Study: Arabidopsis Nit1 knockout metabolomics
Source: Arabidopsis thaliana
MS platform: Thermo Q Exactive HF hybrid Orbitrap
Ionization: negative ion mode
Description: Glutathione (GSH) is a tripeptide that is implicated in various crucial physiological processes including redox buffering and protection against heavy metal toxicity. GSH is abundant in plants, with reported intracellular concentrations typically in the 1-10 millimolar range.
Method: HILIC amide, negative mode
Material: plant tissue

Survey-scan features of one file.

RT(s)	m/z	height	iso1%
259	173.0488	6.8e5	-
259	127.0026	6.3e5	-
259	86.0316	3.9e5	-
259	254.0863	3.5e5	-
259	87.0075	1.6e6	-
259	100.0109	1.4e6	-
259	143.0012	8.6e5	-
259	142.9671	6.0e5	-
259	99.0095	5.4e5	-
259	143.0041	4.9e5	-
259	67.0176	4.0e5	-
259	128.9918	3.5e5	-
259	131.0225	3.4e5	-
259	256.9706	3.2e5	-
260	259.1189	4.9e5	-
260	292.6909	2.2e6	-
260	405.7819	1.7e6	-
260	222.7646	1.6e6	-
260	206.7887	1.5e6	-
260	204.7910	1.0e6	-
260	67.7361	1.0e6	-
260	68.2356	9.8e5	-
260	403.7841	9.7e5	-
260	397.8086	8.6e5	-
260	815.5004	8.5e5	48
260	208.7861	8.3e5	-
260	407.7797	8.2e5	-
260	272.9616	6.4e5	-
260	272.9266	6.2e5	-
260	67.7373	5.8e5	-
260	68.2368	5.8e5	-
260	143.0340	4.9e5	-
260	837.4846	4.5e5	-
260	368.9655	2.4e5	-
261	250.7390	2.4e6	-
261	252.7368	1.9e6	-
261	248.7411	1.2e6	-
261	233.8083	1.1e6	-
261	254.7340	4.1e5	-
261	260.8276	3.7e5	-
